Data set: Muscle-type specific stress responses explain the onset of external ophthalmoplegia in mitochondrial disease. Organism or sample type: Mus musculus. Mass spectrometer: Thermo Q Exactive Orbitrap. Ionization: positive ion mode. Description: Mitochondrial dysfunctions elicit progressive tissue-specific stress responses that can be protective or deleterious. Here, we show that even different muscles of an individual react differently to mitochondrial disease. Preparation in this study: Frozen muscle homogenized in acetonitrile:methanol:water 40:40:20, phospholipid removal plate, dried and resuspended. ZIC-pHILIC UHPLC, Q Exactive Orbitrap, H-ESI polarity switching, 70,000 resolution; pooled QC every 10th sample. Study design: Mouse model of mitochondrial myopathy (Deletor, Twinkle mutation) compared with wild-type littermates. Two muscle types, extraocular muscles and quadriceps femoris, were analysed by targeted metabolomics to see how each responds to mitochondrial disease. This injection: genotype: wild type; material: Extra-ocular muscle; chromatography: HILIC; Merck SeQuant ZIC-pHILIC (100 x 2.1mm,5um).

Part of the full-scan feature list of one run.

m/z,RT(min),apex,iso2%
296.972,12.01,2.2e5,-
278.125,12.01,1.9e5,-
207.972,12.02,2.7e6,-
147.121,12.02,1.2e6,-
313.936,12.02,4.2e5,-
560.983,12.02,2.0e5,-
353.929,12.02,1.7e5,-
148.935,12.02,1.7e5,-
472.000,12.02,1.4e5,-
379.037,12.04,1.5e6,-
247.965,12.04,8.2e5,-
140.143,12.04,2.7e5,-
436.982,12.04,2.7e5,-
219.098,12.04,1.8e5,-
547.002,12.04,1.3e5,-
106.972,12.06,2.3e6,-
146.115,12.06,2.5e5,-
206.941,12.06,1.6e5,-
123.117,12.06,1.3e5,-
330.073,12.06,1.2e5,-
291.955,12.06,1.2e5,-
83.060,12.08,2.8e6,-
305.001,12.08,7.8e5,-
401.019,12.08,5.7e5,-
158.162,12.08,5.2e5,-
326.983,12.08,2.9e5,-
245.074,12.08,2.5e5,-
162.087,12.08,1.6e5,-
158.100,12.08,1.4e5,-
160.159,12.08,1.4e5,-
357.122,12.08,1.3e5,-
203.956,12.08,1.2e5,-
631.148,12.08,1.2e5,-
283.019,12.10,1.2e6,-
243.026,12.10,2.8e5,-
289.162,12.10,2.4e5,-
278.063,12.10,2.3e5,-
512.977,12.10,2.0e5,-
262.151,12.10,1.8e5,-
114.066,12.12,2.6e6,-
233.113,12.12,7.7e5,-
276.155,12.12,2.2e5,-
327.931,12.12,2.2e5,-
216.087,12.12,2.1e5,-
349.912,12.12,1.7e5,-
522.203,12.14,8.9e5,-
447.067,12.14,5.3e5,-
305.949,12.14,3.9e5,-
490.995,12.14,2.6e5,-
162.929,12.14,1.8e5,-
142.941,12.14,1.3e5,-
158.161,12.16,5.8e5,-
469.049,12.16,3.0e5,-
175.083,12.16,2.0e5,-
491.031,12.16,1.8e5,-
356.978,12.16,1.6e5,-
513.013,12.16,1.4e5,-
162.112,12.16,1.3e5,-
242.001,12.16,1.2e5,-
276.969,12.18,4.4e5,-
144.102,12.18,1.2e5,-
298.951,12.20,1.7e6,-
233.149,12.20,6.7e5,-
110.071,12.20,5.4e5,-
418.910,12.20,5.1e5,-
200.041,12.20,3.3e5,-
164.922,12.20,3.0e5,-
157.074,12.20,2.7e5,-
164.937,12.20,2.5e5,-
502.824,12.20,2.5e5,-
480.842,12.20,2.2e5,-
338.902,12.20,2.2e5,-
283.967,12.20,2.2e5,-
572.880,12.20,2.1e5,-
488.897,12.20,1.9e5,-
280.960,12.20,1.8e5,-
220.019,12.20,1.7e5,-
334.996,12.20,1.6e5,-
538.868,12.20,1.5e5,-
118.090,12.20,1.4e5,-
240.925,12.22,2.5e6,-
240.967,12.22,2.4e6,-
320.933,12.22,2.0e6,-
306.939,12.22,1.5e6,-
527.158,12.22,1.2e6,-
342.915,12.22,1.1e6,-
346.931,12.22,5.7e5,-
244.896,12.22,5.5e5,-
440.892,12.22,5.2e5,-
360.883,12.22,4.3e5,-
304.161,12.22,3.9e5,-
390.921,12.22,3.2e5,-
124.938,12.22,3.1e5,-
426.897,12.22,2.9e5,-
313.029,12.22,2.6e5,-
364.897,12.22,2.5e5,-
536.903,12.22,2.4e5,-
462.873,12.22,2.3e5,-
412.903,12.22,2.2e5,-
424.959,12.22,2.0e5,-
